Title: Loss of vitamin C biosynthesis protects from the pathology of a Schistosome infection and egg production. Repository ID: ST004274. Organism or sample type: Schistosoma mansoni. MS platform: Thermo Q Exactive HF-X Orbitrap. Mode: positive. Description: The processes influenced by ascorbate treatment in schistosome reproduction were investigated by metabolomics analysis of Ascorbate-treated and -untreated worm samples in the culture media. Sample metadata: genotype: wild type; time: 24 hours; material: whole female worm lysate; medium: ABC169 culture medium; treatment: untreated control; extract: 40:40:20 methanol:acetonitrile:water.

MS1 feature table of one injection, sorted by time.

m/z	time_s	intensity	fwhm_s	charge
87.092	792	9.9e4	15	-
83.049	792	9.8e4	8	-
158.081	792	9.7e4	7	-
225.042	792	9.0e4	8	-
70.066	792	8.9e4	21	-
152.070	792	8.1e4	7	-
160.060	792	7.5e4	13	-
172.116	792	6.9e4	16	-
118.064	792	5.7e4	7	-
157.133	792	5.4e4	11	-
270.147	792	5.3e4	11	-
161.091	792	5.3e4	19	-
300.200	792	5.2e4	9	-
93.045	794	8.8e4	15	-
181.097	794	5.5e4	9	-
76.039	795	3.3e5	23	-
78.956	795	1.5e5	59	-
173.092	795	1.1e5	9	-
189.073	795	9.1e4	12	-
134.044	795	7.8e4	16	-
87.044	795	7.2e4	55	-
180.086	795	5.5e4	21	-
122.106	795	5.5e4	8	-
105.074	795	5.4e4	7	-
183.061	795	5.3e4	13	-
274.993	795	5.2e4	10	-
236.148	795	4.8e4	28	-
106.050	796	9.1e5	13	-
160.075	796	9.1e5	8	-
173.128	796	4.9e4	11	-
147.113	797	1.9e6	8	-
120.065	797	1.0e6	13	-
147.076	797	6.1e5	25	-
111.055	798	9.3e5	7	-
118.122	798	8.8e5	12	-
74.060	798	7.0e5	21	-
125.071	798	4.5e5	8	-
106.086	798	4.2e5	12	-
110.060	798	2.9e5	28	-
109.076	798	2.6e5	18	-
80.049	798	2.5e5	28	-
124.087	798	2.3e5	11	-
133.060	801	1.8e5	11	-
458.345	801	1.5e5	6	-
97.076	801	1.4e5	25	-
107.060	801	8.5e4	46	-
122.084	801	7.4e4	12	-
339.970	801	5.4e4	15	-
129.054	804	5.1e4	33	-
131.118	805	2.4e6	9	1
84.081	805	1.6e6	9	-
113.107	805	3.4e5	5	-
145.133	805	1.6e5	11	-
177.102	805	1.2e5	13	-
149.071	805	1.0e5	12	-
148.116	805	5.7e4	21	-
148.096	805	5.4e4	11	-
153.064	805	5.2e4	9	-
74.096	807	2.6e6	15	-
95.060	807	2.5e6	5	-
74.060	807	8.7e5	13	-
212.103	809	5.4e4	6	-
207.017	809	5.0e4	5	-
175.162	809	4.5e4	23	-
104.070	810	2.3e6	9	-
123.055	810	2.2e6	14	-
90.055	810	1.6e6	16	-
129.065	810	3.9e5	9	-
239.105	810	1.2e5	8	-
225.396	810	9.8e4	13	-
465.143	810	6.1e4	6	-
142.086	810	4.9e4	5	-
151.086	810	4.5e4	20	-
104.107	811	5.2e5	5	-
127.050	811	1.1e5	9	-
137.045	811	7.5e4	6	-
212.089	811	7.3e4	9	-
87.055	811	6.9e4	25	-
333.167	811	6.3e4	33	-
258.021	811	4.9e4	9	-
105.074	814	6.2e4	26	-
142.049	814	5.0e4	14	-
309.126	814	5.0e4	13	-
165.065	814	5.0e4	14	-
429.087	815	3.1e5	5	-
281.966	815	1.4e5	20	-
221.016	815	1.1e5	10	-
346.981	815	8.1e4	9	-
391.910	815	5.4e4	9	-
239.095	816	1.3e5	9	-
120.080	816	5.8e4	22	-
156.040	816	5.8e4	51	-
84.044	819	8.3e5	20	-
99.055	819	2.2e5	18	-
87.055	819	6.5e4	13	-
122.078	819	6.5e4	6	-
334.959	819	4.8e4	9	-
430.088	821	1.2e5	8	-
143.039	821	1.1e5	18	-
114.073	821	7.2e4	23	-
